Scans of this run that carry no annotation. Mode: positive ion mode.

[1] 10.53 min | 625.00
98.9620 19
100.0763 9
201.0467 16
279.0941 16
297.2409 10
355.2823 18
376.3189 30
385.2929 100
386.2964 18
429.3193 70
430.3228 14
473.3450 12
531.2587 45
532.2624 9

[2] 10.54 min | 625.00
98.9618 21
100.0761 10
201.0469 18
279.0948 18
297.2412 15
355.2820 22
376.3190 23
385.2929 98
386.2959 18
429.3194 100
430.3232 20
473.3446 14
517.3731 9
531.2581 53

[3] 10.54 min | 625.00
98.9623 18
100.0755 8
201.0469 15
279.0940 16
297.2407 12
355.2827 17
376.3197 11
385.2931 55
386.2963 11
429.3192 100
430.3223 21
473.3452 15
531.2582 44
532.2632 9

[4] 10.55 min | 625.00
98.9620 13
201.0471 17
279.0939 15
297.2403 12
355.2824 15
376.3196 7
385.2924 33
429.3190 100
430.3227 22
473.3449 19
517.3715 6
531.2576 39
532.2624 7
547.2322 7

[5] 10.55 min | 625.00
98.9619 15
100.0762 7
201.0470 12
279.0943 13
297.2408 12
355.2820 14
385.2934 21
429.3191 100
430.3228 22
473.3449 27
474.3507 6
517.3712 7
531.2582 36
532.2632 7

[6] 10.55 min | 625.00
98.9620 13
100.0766 7
201.0465 14
279.0939 14
297.2410 10
355.2826 15
385.2921 13
429.3189 100
430.3221 22
473.3444 35
474.3492 8
517.3715 9
531.2578 37
532.2624 7

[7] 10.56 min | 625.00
98.9616 15
100.0764 7
201.0472 15
279.0947 15
297.2406 12
355.2828 13
376.3196 7
385.2925 9
429.3189 100
430.3223 20
473.3448 52
474.3492 11
517.3723 15
531.2577 41

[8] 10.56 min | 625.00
98.9619 18
100.0763 10
201.0468 18
279.0941 18
297.2411 11
355.2822 19
376.3201 9
385.2924 9
429.3190 100
430.3227 21
473.3450 76
474.3486 17
517.3715 24
531.2582 44

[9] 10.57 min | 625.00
98.9620 22
201.0470 20
279.0941 19
297.2416 12
355.2824 23
399.3091 10
429.3187 90
430.3219 18
473.3451 100
474.3490 25
517.3718 41
518.3757 10
531.2583 49
561.3976 14

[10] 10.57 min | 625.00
98.9621 23
100.0761 11
201.0470 23
279.0946 24
355.2820 22
399.3101 10
429.3190 73
430.3228 13
473.3451 100
474.3488 22
517.3714 61
518.3752 13
531.2575 45
561.3975 22

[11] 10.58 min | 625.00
98.9616 24
100.0762 13
201.0470 26
279.0952 27
355.2817 26
399.3094 11
429.3188 59
473.3454 100
474.3490 22
517.3718 80
518.3743 18
531.2584 41
561.3981 37
605.4243 14

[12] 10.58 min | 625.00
98.9618 29
201.0470 32
279.0942 34
355.2816 34
399.3091 13
429.3188 51
473.3454 99
474.3492 20
517.3715 100
518.3743 29
531.2586 41
561.3975 63
562.4019 16
605.4233 30

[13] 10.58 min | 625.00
98.9618 33
100.0758 15
133.0869 14
201.0467 37
279.0943 31
355.2826 37
429.3186 39
473.3453 76
517.3713 100
518.3735 26
531.2584 31
561.3973 74
562.4001 20
605.4239 41

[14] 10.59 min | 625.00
98.9622 37
100.0763 18
201.0474 37
279.0936 38
355.2824 39
429.3184 34
473.3455 59
517.3715 100
518.3752 25
531.2598 29
561.3981 99
562.4016 23
605.4236 66
606.4284 17

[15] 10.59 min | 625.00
98.9617 41
100.0764 21
201.0470 35
279.0944 40
355.2823 39
429.3190 34
473.3453 41
517.3711 87
518.3744 23
531.2588 20
561.3976 100
562.4011 22
605.4235 78
606.4277 21

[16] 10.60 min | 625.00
98.9612 41
100.0765 25
133.0865 19
201.0475 42
279.0942 43
355.2829 40
413.1962 21
429.3184 31
473.3444 32
517.3715 68
561.3969 100
562.4003 26
605.4235 87
606.4267 24

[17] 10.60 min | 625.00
98.9612 53
100.0759 28
201.0460 50
279.0932 56
301.0763 21
355.2815 43
413.1945 30
429.3184 32
473.3448 30
517.3706 53
561.3970 88
562.4009 24
605.4224 100
606.4261 24

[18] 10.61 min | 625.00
84.9608 24
98.9621 67
100.0756 28
133.0865 26
201.0470 66
279.0933 57
355.2829 52
413.1961 42
429.3186 32
473.3436 33
517.3710 41
561.3974 70
605.4240 100
606.4282 24

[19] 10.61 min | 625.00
84.9603 30
98.9617 89
100.0766 42
133.0858 30
201.0469 80
279.0943 79
355.2835 72
399.3099 37
413.1955 72
429.3184 41
473.3464 38
517.3713 37
561.3989 64
605.4252 100

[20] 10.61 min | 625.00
84.9604 36
98.9622 100
100.0759 46
100.9576 32
201.0471 91
279.0938 93
355.2823 90
399.3083 37
413.1937 78
429.3191 47
473.3448 44
517.3732 35
561.3964 45
605.4248 81

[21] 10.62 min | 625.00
84.9604 37
98.9616 85
100.0759 49
124.0877 34
201.0471 100
279.0936 100
301.0756 36
355.2822 72
399.3092 33
413.1946 97
429.3186 34
473.3461 36
561.3967 32
605.4249 45

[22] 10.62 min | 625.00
84.9598 36
98.9616 89
100.0757 45
100.9576 30
124.0875 33
201.0465 79
279.0943 96
355.2815 74
399.3085 35
413.1946 100
429.3181 32
441.2818 43
466.2218 33
473.3449 32

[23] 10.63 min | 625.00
84.9604 31
98.9620 91
100.0761 42
100.9578 31
201.0470 90
279.0936 87
305.2476 34
311.2560 29
355.2823 65
413.1950 100
429.3189 28
441.2835 57
466.2212 34
473.3440 32

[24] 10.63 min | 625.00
84.9597 31
98.9616 85
100.0758 41
100.9575 31
201.0466 79
279.0932 70
305.2462 36
355.2827 57
413.1941 100
421.3037 32
429.3204 34
441.2828 54
466.2204 52
473.3450 32

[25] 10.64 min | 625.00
98.9616 70
100.0759 38
201.0468 87
279.0943 84
301.0763 28
305.2460 32
311.2571 30
355.2820 56
413.1948 100
429.3201 28
441.2823 47
466.2200 57
473.3432 28
575.2855 29

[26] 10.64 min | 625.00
98.9618 85
100.0764 39
201.0471 74
279.0940 83
305.2466 44
311.2565 32
355.2823 60
404.2479 31
413.1946 100
429.3191 35
441.2826 42
466.2214 77
473.3456 34
575.2859 36

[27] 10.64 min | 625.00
98.9618 71
100.0766 36
100.9583 29
201.0470 77
279.0940 75
305.2468 44
311.2567 34
355.2824 56
404.2462 34
413.1944 100
429.3183 28
466.2213 87
473.3463 40
575.2834 43

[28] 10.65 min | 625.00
98.9616 81
100.0761 39
201.0466 86
279.0938 80
305.2456 45
311.2557 48
355.2817 61
399.3088 30
404.2452 35
413.1946 100
466.2204 99
473.3438 33
488.2022 32
575.2838 69

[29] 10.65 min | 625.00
98.9620 59
100.0762 34
201.0472 66
279.0940 69
301.0765 26
305.2463 33
311.2559 37
355.2831 50
404.2482 37
413.1953 78
466.2217 100
473.3455 34
488.2040 26
575.2836 74

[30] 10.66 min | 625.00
98.9618 61
100.0763 28
201.0474 65
279.0936 57
305.2463 38
311.2554 40
355.2822 44
404.2464 39
413.1949 73
421.3046 23
466.2212 100
473.3459 35
488.2049 27
575.2840 82

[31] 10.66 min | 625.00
98.9618 44
100.0763 26
201.0468 47
279.0940 45
305.2458 25
311.2554 39
355.2824 38
404.2472 36
413.1953 56
466.2211 90
473.3449 31
488.2037 29
575.2841 100
576.2894 22

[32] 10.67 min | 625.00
98.9621 44
100.0756 21
201.0466 43
279.0940 45
305.2473 25
311.2554 29
355.2818 36
404.2471 31
413.1953 44
466.2215 81
473.3451 32
488.2037 22
575.2833 100
576.2853 19

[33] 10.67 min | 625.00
98.9619 40
100.0762 22
201.0470 42
279.0941 46
305.2451 22
311.2557 27
355.2816 38
404.2466 31
413.1951 34
466.2208 81
473.3441 30
488.2037 19
575.2835 100
576.2866 22

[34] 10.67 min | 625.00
98.9618 31
100.0769 16
201.0476 34
279.0947 35
305.2472 19
311.2559 23
355.2826 42
404.2470 27
413.1951 21
466.2216 70
473.3450 29
488.2055 19
575.2854 100
576.2880 24

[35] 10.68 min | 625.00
98.9617 29
100.0761 15
201.0470 29
279.0946 30
305.2462 17
311.2552 20
355.2824 41
404.2465 21
413.1953 18
441.2659 20
466.2211 63
473.3456 27
575.2841 100
576.2876 22

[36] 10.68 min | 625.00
98.9618 26
201.0471 29
279.0937 27
305.2469 14
311.2561 17
355.2823 48
404.2483 23
413.1949 12
441.2664 28
466.2222 56
473.3457 25
488.2026 16
575.2846 100
576.2885 21

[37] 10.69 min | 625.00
98.9615 25
100.0764 14
201.0470 28
279.0940 27
305.2445 12
311.2571 18
355.2824 55
404.2464 18
441.2648 35
466.2214 53
473.3464 28
488.2047 16
575.2844 100
576.2885 24

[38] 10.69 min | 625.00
98.9616 27
100.0763 13
201.0467 23
279.0946 22
305.2450 12
311.2564 16
355.2823 56
404.2477 19
441.2655 38
466.2219 47
473.3452 27
488.2034 13
575.2839 100
576.2876 24

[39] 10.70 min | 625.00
98.9616 25
100.0762 15
201.0468 25
279.0935 24
311.2561 15
355.2820 60
356.2861 12
404.2472 15
441.2650 36
466.2207 43
473.3446 28
488.2048 14
575.2839 100
576.2878 24

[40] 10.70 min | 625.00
98.9621 26
100.0758 14
201.0467 27
279.0943 27
311.2552 16
355.2822 56
399.3089 14
404.2459 14
441.2652 29
466.2216 37
473.3456 29
488.2050 13
575.2847 100
576.2885 22

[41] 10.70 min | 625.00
98.9615 28
100.0762 12
201.0468 29
279.0938 30
305.2463 12
311.2561 14
355.2825 58
374.3037 12
399.3089 16
441.2655 21
466.2207 34
473.3448 29
575.2842 100
576.2881 22

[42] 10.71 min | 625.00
98.9618 27
100.0761 13
201.0469 24
279.0945 26
305.2455 12
311.2552 11
355.2826 56
374.3033 14
399.3081 19
441.2662 14
466.2207 25
473.3454 26
575.2841 100
576.2873 23

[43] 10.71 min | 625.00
98.9618 28
100.0762 12
100.9582 12
201.0473 28
279.0942 30
301.0775 11
355.2823 55
374.3034 20
399.3076 21
466.2211 22
467.3074 12
473.3447 29
575.2838 100
576.2877 25

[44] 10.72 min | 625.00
98.9618 25
100.0765 13
201.0461 24
279.0934 27
305.2445 11
355.2821 52
356.2870 9
374.3024 23
399.3075 25
466.2210 14
467.3073 12
473.3442 28
575.2841 100
576.2868 21

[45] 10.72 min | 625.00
98.9619 28
100.0770 14
100.9575 11
201.0471 28
279.0948 27
305.2461 12
355.2831 58
374.3030 28
399.3088 28
466.2231 11
467.3083 13
473.3456 29
575.2842 100
576.2887 22

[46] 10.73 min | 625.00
84.9606 11
98.9617 34
100.0763 17
201.0471 32
279.0942 33
301.0765 12
305.2452 12
355.2822 65
374.3036 29
399.3084 32
467.3081 21
473.3448 28
575.2842 100
576.2889 22

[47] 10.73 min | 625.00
98.9618 33
100.0763 17
100.9577 14
201.0472 32
279.0944 34
305.2478 15
355.2821 64
374.3039 30
399.3091 34
443.3358 14
467.3091 25
473.3451 29
575.2842 100
576.2880 21

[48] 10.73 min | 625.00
98.9620 40
100.0755 18
201.0475 37
279.0935 42
305.2475 15
355.2828 68
374.3032 33
399.3081 39
443.3358 18
467.3083 28
467.8089 14
473.3452 34
575.2838 100
576.2870 23

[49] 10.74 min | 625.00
98.9618 42
100.0762 22
201.0470 39
279.0943 40
305.2471 16
355.2827 64
374.3036 50
399.3095 45
443.3361 25
467.3075 33
467.8108 16
473.3454 29
575.2848 100
576.2899 20

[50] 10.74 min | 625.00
98.9618 49
100.0759 24
201.0468 54
279.0936 52
301.0763 20
355.2819 71
374.3046 96
399.3089 53
443.3343 28
467.3079 50
467.8112 22
473.3450 33
489.3219 20
575.2853 100

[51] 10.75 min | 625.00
98.9617 45
100.0763 21
201.0471 45
279.0943 42
305.2480 18
355.2824 50
374.3040 100
375.3064 22
399.3084 43
443.3345 28
467.3078 47
467.8104 22
473.3451 24
575.2840 68

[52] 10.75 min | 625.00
98.9615 39
100.0769 22
201.0467 32
279.0944 39
305.2467 15
355.2823 35
374.3035 100
375.3074 24
399.3085 36
443.3342 23
467.3085 41
467.8109 18
473.3449 21
575.2845 45

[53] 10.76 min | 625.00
98.9618 33
100.0760 19
201.0469 32
279.0939 35
305.2451 14
355.2820 25
374.3032 100
375.3078 23
399.3080 33
443.3352 18
467.3084 44
467.8115 20
473.3446 19
575.2839 27

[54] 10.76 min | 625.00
98.9617 34
100.0767 19
201.0474 36
279.0946 34
305.2458 12
355.2813 21
374.3036 100
375.3060 19
399.3092 27
443.3354 17
467.3092 48
467.8094 20
473.3421 16
575.2849 22

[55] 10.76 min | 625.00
98.9615 30
100.0758 18
201.0474 31
279.0938 30
305.2469 12
355.2824 17
374.3033 100
375.3073 22
399.3077 27
443.3350 19
467.3088 42
467.8109 23
575.2821 16
619.3109 13

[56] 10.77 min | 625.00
98.9617 33
100.0765 18
100.9573 12
201.0467 29
279.0948 31
305.2461 12
355.2832 19
374.3036 100
375.3073 18
399.3087 24
443.3355 18
467.3096 50
467.8094 22
619.3130 17

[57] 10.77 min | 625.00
98.9626 37
100.0761 18
201.0472 39
279.0934 36
305.2471 13
355.2841 19
374.3038 100
375.3084 23
399.3087 22
443.3349 19
467.3083 52
467.8107 28
473.3428 15
619.3127 23

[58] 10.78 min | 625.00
98.9617 37
100.0761 19
201.0470 41
279.0946 36
301.0768 16
355.2836 21
374.3035 100
375.3074 19
399.3098 18
443.3346 19
467.3080 57
467.8105 28
473.3414 13
619.3108 28

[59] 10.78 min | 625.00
98.9618 48
100.0762 27
124.0879 20
201.0471 51
279.0939 53
355.2820 29
374.3034 100
375.3078 21
399.3094 21
443.3348 19
467.3085 83
467.8102 36
473.3398 22
619.3111 53

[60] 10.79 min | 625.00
98.9618 60
100.0763 36
100.9578 22
201.0469 53
279.0929 51
305.2452 21
355.2834 38
374.3036 93
443.3353 22
467.3087 100
467.8091 45
473.3355 24
619.3108 87
620.3179 22

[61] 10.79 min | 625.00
98.9616 45
100.0760 27
201.0470 49
279.0937 50
355.2839 33
374.3039 47
385.1801 22
429.2647 19
443.3345 19
467.3091 87
467.8101 42
517.3712 18
619.3101 100
620.3149 20

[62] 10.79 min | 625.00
98.9620 41
100.0761 21
100.9577 16
201.0471 41
279.0942 39
355.2829 31
374.3031 25
385.1791 21
429.2615 17
467.3093 65
467.8094 29
473.3382 19
619.3107 100
620.3143 22

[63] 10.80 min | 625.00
98.9616 36
100.0760 20
100.9578 15
124.0873 13
201.0475 44
279.0942 43
301.0758 15
355.2817 26
385.1794 20
467.3090 56
467.8108 27
517.3702 16
619.3102 100
620.3157 26

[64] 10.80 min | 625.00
98.9615 30
100.0767 15
124.0872 11
201.0472 29
256.2644 22
279.0939 32
355.2829 20
385.1785 21
399.3083 11
467.3087 53
467.8102 21
517.3726 14
619.3112 100
620.3149 25

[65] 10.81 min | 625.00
98.9616 30
100.0767 15
201.0474 32
256.2643 43
279.0940 29
301.0767 10
305.2468 10
355.2839 20
385.1788 21
467.3086 47
467.8086 18
517.3719 15
619.3101 100
620.3151 24

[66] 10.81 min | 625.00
98.9620 24
100.0761 12
100.9580 10
201.0468 25
256.2643 72
257.2675 12
279.0936 27
355.2821 13
385.1796 24
467.3084 40
467.8097 19
517.3723 14
619.3108 100
620.3140 24

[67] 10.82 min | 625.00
98.9615 18
100.0764 12
201.0475 20
256.2642 100
257.2682 17
279.0941 20
353.1722 12
355.2836 10
385.1794 22
467.3085 29
467.8094 13
517.3722 11
619.3105 86
620.3146 22

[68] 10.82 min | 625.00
98.9617 13
100.0758 6
201.0473 12
256.2642 100
257.2670 16
279.0933 12
353.1736 9
355.2834 7
385.1794 18
467.3081 17
467.8102 8
517.3724 8
619.3109 61
620.3134 15

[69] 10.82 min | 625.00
98.9620 9
201.0470 9
256.2646 100
257.2675 18
279.0940 10
353.1725 10
368.4261 21
374.3033 7
385.1788 16
467.3079 12
467.8104 6
517.3720 6
619.3112 50
620.3136 12

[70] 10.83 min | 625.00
98.9616 7
201.0468 7
256.2641 100
257.2676 17
279.0945 8
353.1738 9
368.4256 50
369.4293 13
374.3035 7
385.1793 16
467.3076 10
517.3719 6
619.3105 46
620.3145 11

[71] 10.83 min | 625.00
98.9620 8
201.0471 8
256.2643 95
257.2674 16
279.0945 8
353.1725 8
368.4258 100
369.4293 27
374.3036 7
385.1791 17
467.3079 9
517.3722 5
619.3112 43
620.3144 12

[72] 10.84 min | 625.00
98.9616 4
201.0464 4
256.2641 47
257.2674 8
279.0938 4
353.1733 4
355.2826 4
368.4256 100
369.4290 26
374.3042 4
385.1790 12
467.3092 5
619.3102 27
620.3137 7

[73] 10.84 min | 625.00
98.9616 3
201.0466 3
256.2642 26
257.2673 4
279.0929 3
355.2823 3
368.4256 100
369.4293 26
370.4328 3
385.1787 8
467.3085 4
517.3702 2
619.3104 19
620.3141 5

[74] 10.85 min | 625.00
98.9617 2
201.0469 3
256.2639 15
257.2674 2
279.0944 3
355.2820 3
368.4252 100
369.4288 26
370.4322 3
385.1784 8
396.4216 2
467.3076 3
619.3104 16
620.3137 4

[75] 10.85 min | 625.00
98.9616 2
201.0474 2
256.2641 8
279.0934 2
355.2819 4
368.4255 100
369.4290 26
370.4318 3
385.1789 8
396.4211 2
467.3077 2
517.3719 2
619.3101 16
620.3140 4

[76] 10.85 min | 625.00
98.9618 2
201.0475 3
256.2641 5
279.0938 3
355.2822 5
368.4254 100
369.4287 26
370.4320 3
385.1792 9
396.4209 2
467.3078 2
517.3729 2
619.3100 17
620.3135 4

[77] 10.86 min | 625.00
98.9626 3
201.0472 3
256.2643 3
279.0939 3
355.2826 7
368.4256 100
369.4291 26
370.4327 3
385.1788 10
399.3080 2
467.3080 2
517.3718 2
619.3107 18
620.3140 5

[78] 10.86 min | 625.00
98.9616 3
201.0466 3
279.0938 3
355.2822 9
368.4255 100
369.4291 26
370.4323 3
385.1790 12
386.1824 2
399.3079 3
467.3086 3
517.3718 2
619.3105 21
620.3141 5

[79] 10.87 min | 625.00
98.9621 4
201.0468 4
279.0941 4
355.2829 11
368.4256 100
369.4290 26
370.4323 3
385.1795 14
386.1820 2
399.3090 6
467.3081 3
517.3734 2
619.3107 22
620.3152 5

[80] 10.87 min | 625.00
98.9620 4
201.0469 5
279.0944 5
355.2823 13
368.4255 100
369.4293 26
385.1790 18
386.1823 3
399.3084 11
443.3341 3
467.3087 3
517.3724 3
619.3105 24
620.3144 6

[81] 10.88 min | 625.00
98.9617 5
100.0760 3
201.0471 6
279.0936 7
355.2817 15
368.4254 100
369.4292 27
385.1788 21
386.1823 4
399.3084 18
443.3340 5
467.3089 4
619.3105 26
620.3143 6

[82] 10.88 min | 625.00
98.9620 6
100.0760 4
201.0467 6
279.0939 6
355.2826 17
368.4254 100
369.4288 25
385.1793 26
386.1833 4
399.3083 28
400.3126 6
443.3338 9
619.3104 27
620.3134 7

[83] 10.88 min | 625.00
98.9617 8
201.0468 9
262.1599 5
279.0940 9
355.2822 18
368.4258 100
369.4293 25
385.1790 29
386.1832 6
399.3088 38
400.3120 7
443.3350 17
619.3105 27
620.3143 7

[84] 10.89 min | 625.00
98.9616 9
200.2013 6
201.0467 8
279.0931 9
355.2825 20
368.4254 100
369.4290 26
385.1787 35
399.3089 51
400.3120 10
443.3345 30
444.3388 6
619.3113 27
620.3146 7

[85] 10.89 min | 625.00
98.9617 11
200.2010 11
201.0465 12
279.0943 12
355.2822 22
368.4257 100
369.4291 24
385.1790 40
399.3087 64
400.3130 12
443.3351 47
444.3391 10
487.3602 11
619.3102 22

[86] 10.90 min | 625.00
98.9621 12
200.2013 18
201.0468 12
279.0935 13
355.2829 23
368.4259 100
369.4291 24
385.1791 45
399.3087 68
400.3121 14
443.3349 65
444.3388 15
487.3611 21
619.3109 20

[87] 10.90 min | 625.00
98.9619 13
200.2013 23
201.0468 14
279.0941 14
355.2820 26
368.4257 100
369.4287 24
385.1785 49
399.3086 76
400.3130 15
443.3348 94
444.3380 21
487.3611 33
619.3115 16

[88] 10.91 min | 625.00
98.9618 12
200.2010 21
201.0467 14
279.0947 15
355.2819 27
368.4255 88
369.4288 21
385.1785 47
399.3082 71
400.3132 14
443.3348 100
444.3377 22
487.3611 44
531.3871 18

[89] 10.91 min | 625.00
98.9617 12
200.2014 17
201.0472 13
279.0941 14
355.2825 28
368.4252 73
369.4295 18
385.1788 46
399.3082 62
443.3347 100
444.3384 24
487.3612 53
531.3871 22
575.4124 13

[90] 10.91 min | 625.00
201.0469 14
279.0941 14
355.2832 28
368.4260 65
369.4292 16
385.1790 43
399.3090 61
443.3350 100
444.3384 25
487.3618 63
488.3654 15
531.3881 31
575.4138 18
619.4396 13

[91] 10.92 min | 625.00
201.0467 14
279.0946 15
355.2827 28
368.4257 61
369.4293 15
385.1789 42
399.3087 68
443.3351 100
444.3378 22
487.3613 68
488.3642 15
531.3870 38
575.4138 26
619.4386 17

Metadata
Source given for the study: cover crops
Sample: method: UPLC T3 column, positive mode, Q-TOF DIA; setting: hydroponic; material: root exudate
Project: CoverCrop RootExudates LCMS/MS DIA
